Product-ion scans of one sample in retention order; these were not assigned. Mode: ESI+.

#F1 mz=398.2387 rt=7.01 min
67.0148 106
129.9890 61
216.1801 45
311.1844 32
313.1705 62
313.1883 39
383.2296 52
398.2400 999

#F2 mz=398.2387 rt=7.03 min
85.9977 160
90.9739 18
142.0675 94
253.1365 11
298.1546 45
315.1740 33
382.2081 55
386.2259 48
398.2397 999

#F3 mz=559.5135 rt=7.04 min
55.0517 85
55.0616 11
150.9721 62
173.8102 38
469.3065 68
513.3295 60
515.3159 184
515.3440 44
516.3113 55
516.5025 14
559.5170 999

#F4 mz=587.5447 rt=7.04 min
59.0608 84
90.9706 51
158.9680 40
271.9550 44
421.3776 47
445.2678 30
565.3747 130
565.4243 11
584.0085 28
587.5486 999

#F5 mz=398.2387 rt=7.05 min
57.0698 83
133.1022 70
216.1670 62
243.1879 75
312.1810 71
383.2214 14
398.2408 999

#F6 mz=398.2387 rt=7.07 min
73.0323 82
90.0898 22
340.1577 71
369.0672 26
398.2436 999

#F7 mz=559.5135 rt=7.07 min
83.0871 33
139.0717 49
253.1783 80
270.2180 31
282.2762 57
319.0476 26
332.2757 36
334.2484 45
364.2933 51
457.2702 41
515.3144 84
516.3138 139
543.4597 71
559.5143 999

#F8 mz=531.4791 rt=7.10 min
130.9575 114
336.9547 43
341.2018 117
350.2863 73
423.6947 149
438.4315 13
502.4450 106
531.4794 999

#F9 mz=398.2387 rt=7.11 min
57.0673 114
73.0293 98
85.9969 102
90.9712 63
129.9837 29
171.0987 90
193.0788 69
193.0950 83
248.1425 43
326.2821 25
353.2239 25
382.2005 22
383.2152 22
398.2402 999

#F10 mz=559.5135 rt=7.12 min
67.0134 39
113.0621 39
139.0701 36
163.0012 39
281.2918 33
457.2657 118
469.4722 35
472.0909 25
474.3904 71
505.4645 50
514.3329 35
515.3118 60
515.3525 36
559.5148 999

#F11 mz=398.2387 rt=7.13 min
57.0733 196
73.0269 142
89.0557 160
129.9886 13
243.1395 121
295.1888 41
311.1844 51
370.0915 32
396.0057 11
398.2409 999

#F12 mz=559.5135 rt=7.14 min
87.0408 83
119.0833 58
126.0262 84
138.0636 51
205.0408 42
313.1889 43
416.4380 40
457.2823 79
470.3124 54
513.3781 54
514.3488 43
515.3177 161
516.3329 65
559.5123 999

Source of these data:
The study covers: Scopulariopsis sp, Beauveria sp.
MS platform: 6545 Quadrupole Time-of-Flight
Material: fungal culture extract
Extract: ethyl acetate
Strain: CMB-F112
Dataset: FISH LIBRARY Lipodepsipeptides
